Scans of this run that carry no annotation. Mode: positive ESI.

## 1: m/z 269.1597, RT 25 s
{"ms2": {"138.047": 60,"137.045": 1000,"132.105": 47,"119.035": 101,"110.071": 107,"110.035": 71,"94.041": 26,"93.045": 21,"86.097": 28}}

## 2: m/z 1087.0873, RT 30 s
{"ms2": {"924.025": 52,"923.010": 217,"922.007": 1000,"166.085": 134,"120.080": 23}}

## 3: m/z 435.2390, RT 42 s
{"ms2": {"396.222": 209,"358.204": 202,"325.185": 344,"244.163": 389,"231.096": 484,"211.143": 206,"203.102": 1000,"188.070": 357,"185.092": 169,"183.149": 197,"168.064": 147,"166.054": 137,"140.070": 154,"129.101": 170}}

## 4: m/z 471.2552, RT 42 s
{"ms2": {"244.128": 84,"240.137": 100,"229.153": 94,"229.122": 97,"216.139": 86,"215.137": 1000,"215.102": 79,"186.087": 561,"155.080": 117,"141.064": 120,"129.101": 152,"129.065": 158,"127.087": 83,"110.071": 82}}

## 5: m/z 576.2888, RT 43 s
{"ms2": {"576.287": 1000,"503.238": 48,"471.243": 65,"402.710": 52,"349.169": 76,"348.164": 330,"321.175": 81,"320.170": 94,"243.132": 82,"217.119": 73,"188.071": 62,"147.078": 50,"129.101": 58,"110.070": 83}}

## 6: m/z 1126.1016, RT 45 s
{"ms2": {"923.017": 123,"922.006": 486,"206.098": 172,"205.142": 39,"205.096": 1000,"203.140": 46,"189.073": 107,"188.070": 859,"146.060": 79}}

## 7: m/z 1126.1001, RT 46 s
{"ms2": {"923.013": 111,"922.014": 432,"207.107": 31,"206.103": 120,"205.096": 1000,"203.142": 30,"189.073": 130,"188.070": 814}}

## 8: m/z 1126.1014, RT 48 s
{"ms2": {"924.017": 45,"923.026": 103,"922.013": 331,"206.102": 97,"205.097": 1000,"189.073": 62,"188.070": 684,"146.062": 33}}

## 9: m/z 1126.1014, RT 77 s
{"ms2": {"923.034": 67,"922.003": 245,"896.474": 79,"809.784": 66,"670.751": 58,"277.145": 72,"206.095": 222,"205.096": 1000,"203.053": 60,"189.083": 127,"188.070": 729,"176.103": 72,"156.075": 64,"146.062": 74}}

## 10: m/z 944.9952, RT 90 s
{"ms2": {"944.997": 1000,"835.072": 242,"794.011": 185,"782.503": 245,"768.932": 174,"765.174": 281,"689.209": 172,"653.546": 188,"604.102": 191,"600.896": 180,"594.489": 207,"586.141": 251,"577.952": 185,"302.113": 172}}

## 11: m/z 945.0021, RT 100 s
{"ms2": {"944.988": 1000,"868.129": 212,"781.732": 266,"737.729": 249,"685.917": 277,"661.503": 393,"655.175": 259,"573.938": 194,"532.005": 293,"453.943": 259,"279.090": 236,"205.090": 293,"173.048": 259,"156.075": 256}}

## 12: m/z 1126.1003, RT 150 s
{"ms2": {"1013.092": 43,"987.159": 59,"943.990": 60,"923.027": 105,"922.012": 374,"892.063": 44,"866.047": 58,"636.271": 46,"501.246": 73,"227.076": 62,"209.111": 54,"206.098": 81,"205.097": 1000,"188.071": 454}}

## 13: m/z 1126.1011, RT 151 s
{"ms2": {"1048.160": 52,"1023.908": 57,"923.006": 194,"922.010": 309,"884.091": 45,"780.021": 66,"207.106": 51,"206.096": 80,"205.097": 985,"203.052": 49,"189.073": 135,"188.070": 1000,"146.061": 92,"118.066": 61}}

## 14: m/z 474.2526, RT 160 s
{"ms2": {"358.161": 217,"243.132": 398,"233.147": 237,"229.154": 461,"229.118": 222,"217.081": 259,"216.138": 327,"215.138": 1000,"201.124": 401,"198.077": 254,"186.123": 239,"129.096": 235,"110.069": 259,"86.097": 214}}

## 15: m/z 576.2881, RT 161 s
{"ms2": {"576.287": 1000,"574.334": 84,"574.286": 55,"471.235": 59,"446.241": 56,"408.710": 65,"348.167": 131,"320.168": 153,"272.155": 75,"245.098": 60,"234.142": 71,"231.059": 89,"187.073": 89,"110.069": 109}}

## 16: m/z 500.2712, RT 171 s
{"ms2": {"500.271": 774,"498.301": 1000,"482.259": 89,"399.233": 118,"369.177": 411,"351.168": 150,"313.187": 91,"268.140": 132,"243.134": 268,"240.134": 334,"229.155": 101,"222.124": 102,"189.120": 115,"129.102": 326}}

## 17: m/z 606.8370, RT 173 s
{"ms2": {"606.841": 1000,"605.311": 78,"604.343": 96,"603.861": 100,"603.352": 221,"428.218": 47,"427.172": 50,"373.210": 49,"243.129": 66,"230.149": 72,"226.155": 74,"217.077": 46,"187.109": 338,"129.102": 125}}

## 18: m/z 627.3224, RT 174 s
{"ms2": {"627.323": 1000,"625.331": 193,"612.320": 82,"561.288": 153,"515.244": 246,"503.274": 151,"497.232": 200,"465.206": 126,"448.183": 96,"244.132": 86,"243.141": 105,"229.157": 97,"136.075": 115,"129.109": 83}}

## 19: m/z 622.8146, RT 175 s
{"ms2": {"621.310": 107,"606.266": 85,"521.759": 66,"507.264": 139,"498.754": 67,"441.175": 156,"436.189": 82,"343.165": 77,"331.134": 78,"306.144": 79,"301.115": 103,"229.151": 74,"204.108": 101,"203.102": 1000}}

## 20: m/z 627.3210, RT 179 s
{"ms2": {"627.322": 1000,"625.338": 195,"625.266": 181,"624.259": 168,"618.310": 135,"568.292": 136,"567.784": 139,"562.287": 135,"561.284": 247,"515.236": 178,"497.232": 148,"240.132": 131,"171.114": 144,"129.101": 314}}

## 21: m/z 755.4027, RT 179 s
{"ms2": {"755.401": 713,"713.461": 304,"527.297": 302,"526.299": 862,"498.303": 375,"438.230": 295,"413.214": 444,"398.243": 216,"385.221": 247,"343.195": 451,"325.149": 226,"285.152": 233,"230.112": 1000,"186.122": 210}}

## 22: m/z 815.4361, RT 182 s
{"ms2": {"815.437": 1000,"813.407": 31,"813.333": 18,"812.412": 20,"798.414": 24,"702.343": 24,"599.330": 14,"384.150": 14,"240.129": 14,"230.158": 15,"229.155": 37,"229.116": 23,"132.101": 18,"129.101": 36}}

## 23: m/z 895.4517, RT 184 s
{"ms2": {"895.449": 1000,"893.474": 52,"893.417": 62,"893.365": 46,"892.438": 43,"694.360": 105,"693.356": 291,"677.329": 49,"676.325": 91,"665.355": 140,"483.217": 74,"413.238": 89,"369.170": 48,"203.100": 74}}

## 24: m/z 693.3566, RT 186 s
{"ms2": {"691.354": 270,"690.346": 150,"435.192": 192,"374.202": 137,"373.208": 1000,"355.196": 204,"321.155": 129,"253.115": 142,"229.116": 192,"219.137": 149,"215.137": 296,"201.124": 212,"136.078": 204,"110.070": 228}}

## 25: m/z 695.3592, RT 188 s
{"ms2": {"695.363": 1000,"693.349": 96,"692.342": 138,"588.796": 59,"515.222": 50,"482.204": 48,"481.211": 112,"383.229": 76,"279.091": 64,"229.119": 48,"217.113": 52,"215.138": 159,"132.098": 48,"110.071": 50}}

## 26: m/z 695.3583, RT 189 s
{"ms2": {"695.357": 1000,"693.369": 59,"692.351": 117,"588.798": 38,"588.288": 43,"582.330": 40,"514.256": 35,"482.212": 68,"481.209": 203,"383.228": 72,"244.165": 41,"243.133": 38,"229.153": 33,"215.141": 121}}

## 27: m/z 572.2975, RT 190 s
{"ms2": {"507.268": 180,"442.225": 293,"387.227": 223,"328.226": 176,"274.145": 215,"245.182": 207,"245.076": 195,"229.154": 1000,"215.137": 413,"203.100": 332,"201.123": 348,"187.106": 582,"129.102": 256,"86.098": 178}}

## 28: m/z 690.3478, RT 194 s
{"ms2": {"690.345": 187,"506.229": 178,"436.194": 181,"435.191": 1000,"417.181": 146,"387.225": 119,"286.140": 264,"268.125": 239,"256.128": 143,"251.104": 328,"189.086": 147,"185.128": 265,"185.092": 139,"157.098": 137}}

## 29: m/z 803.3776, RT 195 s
{"ms2": {"803.376": 1000,"785.364": 236,"687.304": 234,"686.294": 738,"669.290": 315,"668.288": 920,"640.295": 328,"573.219": 411,"559.307": 538,"555.203": 360,"472.274": 600,"424.217": 257,"415.255": 716,"355.196": 388}}

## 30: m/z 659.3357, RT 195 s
{"ms2": {"459.239": 209,"343.161": 377,"317.182": 198,"315.162": 215,"299.170": 450,"298.139": 205,"273.155": 238,"242.148": 261,"230.076": 1000,"229.154": 269,"227.103": 192,"226.152": 189,"215.137": 281,"129.101": 194}}

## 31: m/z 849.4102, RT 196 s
{"ms2": {"849.408": 1000,"846.438": 19,"808.001": 86,"718.319": 25,"661.307": 22,"639.307": 35,"561.245": 29,"560.241": 36,"503.251": 50,"502.251": 188,"484.235": 22,"349.164": 24,"348.166": 129,"229.123": 18}}

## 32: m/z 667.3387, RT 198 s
{"ms2": {"665.308": 43,"438.232": 94,"392.216": 59,"343.194": 94,"326.151": 71,"325.150": 287,"297.156": 332,"279.091": 132,"231.114": 112,"230.113": 1000,"229.155": 85,"213.087": 74,"136.075": 45,"129.103": 68}}

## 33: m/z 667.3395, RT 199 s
{"ms2": {"665.343": 41,"438.233": 53,"410.238": 44,"326.151": 54,"325.150": 260,"298.159": 74,"297.155": 358,"279.091": 52,"251.099": 45,"231.115": 94,"230.113": 1000,"213.086": 79,"136.076": 46,"129.103": 107}}

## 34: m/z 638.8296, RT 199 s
{"ms2": {"638.825": 585,"637.311": 403,"636.312": 384,"526.294": 455,"481.275": 501,"464.251": 397,"436.254": 409,"414.232": 1000,"400.217": 492,"382.203": 955,"354.169": 364,"345.194": 396,"342.207": 406,"215.137": 851}}

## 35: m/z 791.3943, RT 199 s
{"ms2": {"791.396": 214,"507.233": 42,"506.224": 144,"437.184": 49,"436.189": 209,"435.190": 1000,"399.171": 68,"357.213": 85,"287.174": 71,"286.174": 228,"286.137": 56,"251.104": 103,"185.090": 55,"173.094": 79}}

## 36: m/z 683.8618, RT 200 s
{"ms2": {"683.862": 1000,"682.324": 57,"681.376": 63,"676.327": 59,"675.366": 63,"674.369": 151,"618.313": 63,"483.215": 50,"470.295": 44,"369.170": 39,"313.187": 40,"230.116": 74,"229.154": 146,"129.100": 75}}

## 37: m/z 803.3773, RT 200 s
{"ms2": {"803.377": 981,"687.301": 177,"686.298": 585,"669.289": 321,"668.288": 1000,"658.302": 203,"650.276": 278,"573.214": 290,"559.308": 309,"555.204": 381,"472.275": 269,"442.228": 166,"424.217": 340,"415.254": 782}}

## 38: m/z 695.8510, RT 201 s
{"ms2": {"695.850": 1000,"687.845": 124,"687.332": 135,"684.368": 173,"674.847": 213,"674.348": 229,"613.331": 243,"596.304": 148,"514.261": 224,"497.231": 215,"357.175": 493,"244.092": 607,"216.096": 129,"215.140": 152}}

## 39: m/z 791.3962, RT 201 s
{"ms2": {"791.393": 194,"506.228": 150,"454.265": 43,"437.192": 48,"436.192": 157,"435.189": 1000,"417.179": 86,"399.166": 45,"357.212": 135,"286.175": 230,"286.143": 70,"251.105": 87,"185.091": 73,"173.092": 92}}

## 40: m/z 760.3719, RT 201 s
{"ms2": {"760.365": 1000,"743.341": 240,"717.357": 308,"568.304": 268,"515.248": 156,"454.230": 209,"444.210": 109,"415.253": 138,"405.180": 119,"339.201": 121,"300.155": 124,"268.163": 132,"230.116": 120,"229.118": 219}}

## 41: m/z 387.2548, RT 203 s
{"ms2": {"290.718": 542,"287.218": 1000,"268.176": 396,"263.139": 823,"253.164": 809,"247.184": 510,"245.184": 473,"242.191": 495,"201.122": 404,"157.106": 406,"143.120": 406,"129.101": 908,"120.080": 792,"86.094": 641}}

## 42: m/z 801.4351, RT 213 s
{"ms2": {"801.434": 1000,"671.340": 70,"670.340": 155,"652.335": 44,"558.260": 46,"557.255": 123,"431.213": 39,"428.213": 44,"357.177": 38,"350.175": 39,"318.130": 39,"243.134": 56,"240.131": 51,"215.139": 46}}

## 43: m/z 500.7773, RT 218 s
{"ms2": {"486.255": 386,"315.179": 195,"298.154": 135,"243.134": 166,"229.153": 230,"216.142": 108,"215.137": 932,"201.124": 217,"197.128": 108,"173.128": 1000,"171.112": 109,"159.090": 374,"120.080": 107,"86.098": 124}}

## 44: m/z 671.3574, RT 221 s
{"ms2": {"554.279": 114,"444.255": 178,"443.248": 658,"326.167": 464,"229.153": 187,"229.117": 171,"227.102": 1000,"217.154": 190,"215.139": 159,"201.121": 222,"199.107": 185,"171.113": 92,"120.079": 140,"86.098": 116}}

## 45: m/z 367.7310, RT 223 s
{"ms2": {"306.156": 239,"304.174": 61,"237.098": 56,"236.122": 115,"235.119": 1000,"209.103": 110,"207.122": 109,"181.109": 95,"173.129": 235,"166.061": 178,"157.132": 229,"120.080": 94,"110.070": 130,"86.099": 89}}

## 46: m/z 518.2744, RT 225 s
{"ms2": {"444.290": 289,"344.184": 211,"316.128": 314,"302.116": 232,"263.138": 292,"263.102": 238,"258.156": 501,"243.133": 211,"215.136": 501,"201.120": 537,"159.090": 487,"129.103": 420,"120.080": 1000,"86.095": 197}}

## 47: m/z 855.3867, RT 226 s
{"ms2": {"855.390": 1000,"853.456": 369,"852.440": 196,"852.350": 160,"851.880": 151,"851.424": 229,"765.360": 147,"742.345": 200,"741.342": 340,"737.339": 136,"736.337": 191,"531.208": 350,"438.227": 138,"350.134": 141}}

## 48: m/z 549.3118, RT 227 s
{"ms2": {"547.305": 596,"546.303": 1000,"509.309": 228,"285.154": 436,"263.138": 237,"244.127": 219,"229.152": 433,"229.119": 255,"215.137": 234,"203.140": 223,"201.122": 341,"172.072": 287,"129.101": 253,"120.080": 279}}

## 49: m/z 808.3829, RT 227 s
{"ms2": {"808.385": 525,"677.289": 244,"607.309": 140,"460.236": 191,"449.221": 186,"448.219": 573,"361.178": 180,"350.153": 161,"349.150": 1000,"331.138": 308,"329.146": 150,"230.075": 125,"202.083": 148,"120.080": 387}}

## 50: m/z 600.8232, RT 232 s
{"ms2": {"472.254": 457,"444.259": 598,"382.709": 269,"382.210": 872,"333.678": 411,"325.187": 467,"323.168": 294,"297.191": 398,"288.114": 277,"229.155": 369,"226.116": 365,"215.138": 370,"120.080": 279,"116.069": 1000}}

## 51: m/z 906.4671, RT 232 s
{"ms2": {"906.467": 1000,"904.493": 59,"904.420": 55,"903.506": 73,"902.523": 99,"762.410": 95,"619.269": 74,"472.253": 97,"471.254": 405,"435.267": 65,"325.183": 62,"272.158": 57,"263.142": 56,"215.139": 55}}

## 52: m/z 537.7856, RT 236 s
{"ms2": {"529.276": 83,"528.778": 144,"460.271": 42,"331.232": 76,"274.104": 90,"263.138": 143,"230.121": 50,"229.118": 270,"215.137": 84,"202.126": 130,"201.122": 1000,"183.111": 51,"147.114": 77,"129.100": 63}}

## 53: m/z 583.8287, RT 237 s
{"ms2": {"581.998": 574,"581.663": 952,"581.327": 1000,"526.298": 345,"438.237": 196,"413.209": 279,"325.185": 245,"233.148": 252,"229.154": 342,"228.134": 206,"226.117": 236,"200.101": 239,"189.123": 229,"129.101": 351}}

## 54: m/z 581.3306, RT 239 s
{"ms2": {"581.329": 1000,"556.788": 135,"548.278": 89,"517.333": 91,"386.182": 90,"247.108": 116,"233.147": 336,"229.155": 579,"226.124": 189,"215.139": 158,"201.122": 97,"129.102": 202,"120.082": 169,"86.095": 102}}

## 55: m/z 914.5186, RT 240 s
{"ms2": {"914.518": 1000,"912.497": 23,"843.121": 21,"784.426": 58,"783.423": 124,"755.428": 21,"672.347": 21,"671.348": 37,"670.339": 77,"652.333": 27,"557.251": 46,"544.299": 20,"431.214": 21,"215.140": 19}}

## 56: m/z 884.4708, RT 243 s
{"ms2": {"884.471": 1000,"740.361": 209,"739.356": 625,"721.343": 161,"643.345": 322,"642.345": 878,"640.296": 491,"622.292": 150,"511.251": 143,"497.234": 481,"410.208": 209,"398.166": 349,"344.172": 149,"215.138": 270}}

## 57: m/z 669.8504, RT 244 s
{"ms2": {"667.841": 604,"667.387": 381,"667.339": 488,"623.316": 305,"587.313": 297,"539.249": 434,"329.145": 575,"313.156": 817,"276.118": 290,"263.137": 686,"229.152": 316,"214.117": 355,"166.085": 435,"120.081": 1000}}

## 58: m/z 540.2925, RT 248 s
{"ms2": {"524.280": 152,"453.245": 156,"326.157": 93,"325.184": 202,"325.150": 353,"297.154": 476,"264.142": 224,"263.138": 1000,"249.124": 148,"229.152": 116,"212.104": 188,"201.123": 133,"189.121": 90,"173.128": 302}}

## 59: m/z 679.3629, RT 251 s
{"ms2": {"679.365": 1000,"677.376": 90,"513.189": 72,"367.130": 77,"366.128": 253,"349.157": 97,"323.170": 92,"313.152": 191,"264.136": 78,"263.138": 328,"229.162": 83,"202.079": 74,"136.074": 167,"120.080": 147}}

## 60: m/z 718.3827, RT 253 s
{"ms2": {"716.397": 353,"715.411": 288,"715.376": 246,"489.265": 270,"472.247": 238,"329.178": 264,"283.128": 307,"263.136": 1000,"229.157": 486,"229.120": 237,"228.133": 670,"215.138": 400,"200.139": 868,"120.082": 226}}

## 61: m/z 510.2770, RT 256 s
{"ms2": {"342.198": 202,"280.171": 190,"279.170": 456,"230.124": 225,"229.152": 105,"229.117": 979,"215.140": 86,"202.128": 241,"201.123": 1000,"166.086": 163,"132.102": 81,"129.101": 130,"120.079": 155,"86.097": 193}}

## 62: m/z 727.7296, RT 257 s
{"ms2": {"727.731": 505,"725.374": 100,"582.355": 77,"444.213": 71,"330.166": 149,"316.145": 127,"243.169": 80,"229.153": 109,"216.144": 110,"215.138": 421,"188.145": 111,"187.142": 1000,"185.128": 62,"86.095": 101}}

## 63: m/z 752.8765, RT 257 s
{"ms2": {"752.875": 68,"750.378": 91,"750.056": 102,"749.718": 257,"749.373": 166,"749.042": 130,"639.300": 93,"638.798": 95,"589.267": 61,"482.295": 141,"415.215": 103,"348.156": 80,"230.159": 163,"229.154": 1000}}

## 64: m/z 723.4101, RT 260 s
{"ms2": {"721.406": 186,"713.735": 139,"602.289": 204,"592.863": 173,"575.993": 155,"299.172": 140,"280.162": 142,"263.132": 209,"242.151": 135,"229.156": 258,"215.139": 625,"212.103": 241,"187.143": 1000,"136.077": 195}}

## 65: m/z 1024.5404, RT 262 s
{"ms2": {"1024.542": 1000,"1022.513": 27,"1021.532": 34,"1020.510": 24,"882.789": 24,"861.385": 32,"855.401": 23,"730.425": 24,"571.305": 29,"492.208": 74,"410.200": 25,"294.180": 28,"263.141": 31,"229.149": 26}}

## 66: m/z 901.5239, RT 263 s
{"ms2": {"901.523": 1000,"771.438": 195,"770.433": 483,"657.347": 214,"642.389": 182,"641.381": 314,"530.309": 123,"529.309": 265,"528.304": 774,"510.295": 249,"500.302": 350,"415.218": 529,"302.138": 139,"243.133": 154}}

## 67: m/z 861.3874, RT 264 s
{"ms2": {"861.384": 1000,"859.489": 156,"859.435": 199,"859.382": 114,"858.709": 76,"858.465": 210,"858.407": 77,"858.057": 84,"688.301": 70,"602.294": 94,"601.291": 84,"473.236": 83,"229.154": 127,"166.084": 121}}

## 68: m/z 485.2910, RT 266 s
{"ms2": {"431.195": 173,"430.205": 84,"379.199": 79,"365.218": 163,"316.165": 187,"231.112": 130,"230.155": 127,"229.154": 1000,"227.178": 87,"199.180": 230,"197.131": 117,"169.134": 149,"169.097": 159,"120.079": 170}}

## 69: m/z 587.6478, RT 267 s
{"ms2": {"397.196": 468,"342.208": 625,"329.143": 878,"276.131": 560,"263.141": 574,"259.201": 416,"230.161": 438,"229.152": 1000,"215.139": 442,"214.118": 993,"201.121": 469,"159.089": 550,"120.079": 853,"86.096": 419}}

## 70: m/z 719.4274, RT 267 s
{"ms2": {"719.419": 615,"717.418": 367,"572.333": 310,"571.323": 1000,"543.334": 310,"473.260": 239,"472.258": 929,"444.255": 301,"440.288": 328,"413.233": 286,"359.175": 922,"358.220": 272,"246.091": 643,"229.153": 571}}

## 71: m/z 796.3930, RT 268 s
{"ms2": {"584.296": 120,"572.272": 273,"568.245": 214,"492.243": 269,"486.236": 171,"458.234": 185,"437.203": 967,"316.132": 129,"230.157": 109,"229.154": 1000,"213.088": 521,"201.121": 146,"197.127": 173,"169.135": 204}}

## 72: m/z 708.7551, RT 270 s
{"ms2": {"690.892": 545,"669.402": 588,"668.731": 683,"578.231": 526,"546.322": 1000,"435.258": 803,"433.257": 517,"392.142": 837,"342.202": 863,"318.184": 702,"299.168": 665,"277.153": 788,"263.141": 515,"219.128": 745}}

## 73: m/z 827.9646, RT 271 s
{"ms2": {"827.966": 1000,"825.960": 79,"825.463": 68,"824.427": 83,"762.922": 191,"762.420": 144,"713.400": 99,"712.891": 66,"614.326": 86,"500.269": 226,"429.237": 141,"317.151": 64,"316.149": 99,"226.133": 59}}

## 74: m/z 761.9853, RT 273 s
{"ms2": {"761.991": 1000,"760.460": 182,"696.938": 178,"654.919": 333,"654.413": 319,"626.423": 343,"611.905": 192,"611.402": 271,"610.907": 251,"519.249": 182,"302.167": 466,"215.139": 733,"213.158": 197,"187.144": 302}}

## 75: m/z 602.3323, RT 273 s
{"ms2": {"457.258": 593,"352.168": 246,"344.179": 1000,"259.196": 194,"231.096": 547,"229.152": 382,"229.118": 296,"215.136": 222,"213.159": 347,"203.102": 212,"199.183": 257,"185.162": 256,"159.092": 321,"136.073": 213}}

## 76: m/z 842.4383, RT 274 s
{"ms2": {"842.439": 1000,"840.450": 112,"839.458": 95,"834.932": 79,"760.408": 155,"759.900": 120,"757.425": 60,"750.904": 60,"704.867": 83,"703.856": 63,"638.332": 73,"440.211": 73,"279.173": 101,"276.130": 155}}

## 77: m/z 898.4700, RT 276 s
{"ms2": {"898.465": 1000,"896.958": 156,"896.466": 363,"895.586": 130,"895.462": 147,"894.546": 115,"873.803": 120,"872.187": 135,"859.442": 127,"841.046": 112,"748.887": 144,"739.461": 117,"728.375": 126,"694.293": 126}}

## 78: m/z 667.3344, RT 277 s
{"ms2": {"665.365": 229,"645.354": 97,"636.342": 95,"592.352": 143,"591.349": 211,"588.796": 107,"443.248": 276,"429.283": 94,"428.284": 393,"270.146": 89,"201.123": 356,"182.080": 96,"173.128": 1000,"132.104": 152}}

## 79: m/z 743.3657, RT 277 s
{"ms2": {"743.365": 1000,"734.852": 129,"679.394": 89,"677.655": 166,"615.357": 78,"581.411": 88,"475.179": 77,"333.112": 93,"316.162": 113,"288.199": 102,"246.091": 259,"229.154": 114,"120.084": 82,"104.052": 89}}

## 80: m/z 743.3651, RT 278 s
{"ms2": {"743.363": 1000,"734.354": 83,"677.400": 81,"579.264": 109,"565.318": 109,"564.314": 196,"480.188": 138,"462.185": 109,"417.245": 102,"333.121": 159,"288.200": 85,"246.089": 340,"229.064": 70,"104.053": 99}}

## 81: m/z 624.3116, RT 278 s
{"ms2": {"622.022": 121,"621.372": 58,"487.255": 68,"328.182": 68,"285.132": 73,"277.120": 98,"248.114": 259,"247.110": 1000,"214.162": 108,"213.159": 143,"185.163": 265,"159.087": 64,"120.081": 111,"86.098": 62}}

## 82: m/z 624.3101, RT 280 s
{"ms2": {"622.030": 180,"621.875": 75,"612.516": 71,"267.163": 84,"248.111": 108,"247.110": 1000,"217.082": 101,"215.136": 138,"207.115": 72,"185.167": 84,"159.091": 94,"136.077": 70,"129.101": 160,"120.079": 116}}

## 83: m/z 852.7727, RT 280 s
{"ms2": {"851.038": 199,"850.919": 202,"850.446": 211,"850.039": 357,"808.154": 160,"808.004": 1000,"774.646": 209,"774.190": 143,"734.865": 149,"678.835": 142,"301.197": 188,"300.185": 297,"229.155": 241,"187.108": 239}}

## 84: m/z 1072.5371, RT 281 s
{"ms2": {"1072.544": 1000,"1027.717": 132,"942.472": 128,"941.448": 160,"913.432": 118,"778.475": 122,"778.373": 118,"649.337": 364,"636.349": 155,"537.234": 136,"536.253": 277,"472.254": 154,"437.184": 318,"295.164": 164}}

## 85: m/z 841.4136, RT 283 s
{"ms2": {"841.413": 1000,"839.459": 79,"797.394": 89,"796.895": 180,"703.855": 142,"539.282": 179,"511.284": 76,"448.213": 96,"440.210": 141,"412.218": 111,"349.143": 89,"347.160": 77,"276.118": 114,"187.072": 79}}

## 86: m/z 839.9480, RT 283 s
{"ms2": {"839.946": 367,"833.410": 255,"797.882": 286,"797.384": 568,"796.878": 516,"600.318": 392,"539.277": 1000,"448.217": 658,"440.215": 595,"412.217": 357,"349.150": 572,"347.155": 485,"331.141": 256,"276.120": 510}}

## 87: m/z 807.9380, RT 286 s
{"ms2": {"805.465": 123,"805.419": 148,"804.462": 146,"767.551": 142,"742.545": 153,"693.877": 184,"683.902": 124,"625.387": 124,"576.241": 192,"279.133": 199,"243.168": 182,"230.156": 174,"229.153": 1000,"197.163": 123}}

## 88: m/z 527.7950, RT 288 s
{"ms2": {"518.295": 113,"484.277": 80,"419.228": 227,"405.209": 77,"355.238": 68,"348.191": 200,"296.168": 69,"295.164": 349,"277.154": 109,"249.157": 214,"243.135": 133,"242.148": 74,"136.075": 1000,"132.103": 108}}

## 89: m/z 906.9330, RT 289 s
{"ms2": {"906.932": 1000,"904.446": 56,"904.165": 46,"903.907": 59,"863.411": 78,"683.354": 44,"682.358": 227,"674.851": 48,"486.232": 57,"462.178": 47,"425.277": 66,"276.118": 60,"246.091": 64,"229.156": 62}}

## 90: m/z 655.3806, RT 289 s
{"ms2": {"622.357": 304,"572.320": 191,"571.325": 644,"509.275": 184,"472.257": 740,"458.244": 350,"444.266": 196,"443.268": 298,"442.265": 765,"440.284": 212,"359.173": 1000,"325.185": 436,"246.090": 560,"212.103": 459}}

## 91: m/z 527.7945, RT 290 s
{"ms2": {"518.298": 186,"490.296": 134,"484.274": 129,"419.234": 207,"391.233": 128,"349.199": 155,"295.166": 337,"293.109": 150,"249.162": 127,"243.133": 121,"242.149": 343,"136.075": 1000,"132.105": 135,"120.082": 128}}

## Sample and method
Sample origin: Homo sapiens
Mass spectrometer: maXis
Study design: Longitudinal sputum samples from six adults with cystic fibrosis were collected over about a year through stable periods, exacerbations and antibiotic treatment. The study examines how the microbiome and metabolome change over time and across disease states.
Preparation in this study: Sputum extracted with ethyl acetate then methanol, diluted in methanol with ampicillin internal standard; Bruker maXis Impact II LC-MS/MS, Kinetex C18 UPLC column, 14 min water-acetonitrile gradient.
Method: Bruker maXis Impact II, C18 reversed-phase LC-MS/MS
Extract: ethyl acetate and methanol
Material: sputum
Clinical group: cystic fibrosis
Project: Longitudinal CF Sputum Samples
